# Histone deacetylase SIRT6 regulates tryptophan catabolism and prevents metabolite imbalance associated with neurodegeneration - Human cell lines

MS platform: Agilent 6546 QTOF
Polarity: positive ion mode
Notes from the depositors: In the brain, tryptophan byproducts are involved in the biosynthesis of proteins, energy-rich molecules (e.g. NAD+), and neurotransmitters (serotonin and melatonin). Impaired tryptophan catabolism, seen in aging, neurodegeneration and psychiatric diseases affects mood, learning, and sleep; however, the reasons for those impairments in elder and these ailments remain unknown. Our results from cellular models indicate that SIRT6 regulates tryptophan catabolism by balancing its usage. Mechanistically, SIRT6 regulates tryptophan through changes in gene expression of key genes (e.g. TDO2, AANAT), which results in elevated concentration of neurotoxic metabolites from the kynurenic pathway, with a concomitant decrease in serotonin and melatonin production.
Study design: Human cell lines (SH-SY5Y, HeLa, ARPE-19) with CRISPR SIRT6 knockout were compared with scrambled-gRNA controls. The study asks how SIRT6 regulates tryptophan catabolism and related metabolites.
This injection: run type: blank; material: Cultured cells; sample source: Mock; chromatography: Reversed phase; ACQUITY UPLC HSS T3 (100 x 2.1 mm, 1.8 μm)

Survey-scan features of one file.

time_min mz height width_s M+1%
1.24 89.507 2.3e6 9 -
1.24 182.985 1.3e6 9 8
1.24 141.958 1.1e6 10 4
1.24 90.507 7.9e5 10 2
1.24 91.504 3.0e5 10 -
1.24 110.020 2.4e5 9 -
1.24 90.008 2.2e5 9 -
1.24 111.020 2.0e5 10 3
1.24 88.509 1.6e5 9 -
1.24 68.993 9.8e4 9 -
1.24 122.964 9.2e4 9 -
1.24 112.018 9.1e4 9 -
1.24 180.989 8.8e4 9 -
1.24 91.008 6.4e4 9 -
1.24 172.956 6.2e4 6 9
1.26 97.968 7.9e4 9 -
1.26 343.449 6.4e4 10 21
1.28 74.530 1.4e5 8 -
1.30 81.521 1.2e7 6 0
1.30 125.986 6.3e6 5 3
1.30 167.013 5.3e6 5 6
1.30 61.007 3.0e6 6 -
1.30 84.959 9.4e5 5 1
1.30 82.022 9.2e5 6 -
1.30 73.532 7.4e5 8 -
1.30 279.910 6.5e5 5 7
1.30 102.034 6.2e5 6 -
1.30 151.035 4.4e5 6 17
1.30 184.985 4.3e5 10 6
1.30 255.943 2.8e5 5 6
1.30 283.906 2.6e5 5 7
1.30 110.008 2.5e5 6 14
1.30 271.916 2.2e5 6 8
1.30 171.992 1.9e5 6 5
1.30 89.008 1.8e5 10 -
1.30 137.969 1.6e5 6 -
1.30 214.917 1.5e5 5 -
1.30 61.509 1.5e5 6 -
1.30 74.032 1.5e5 8 -
1.30 129.979 1.4e5 5 -
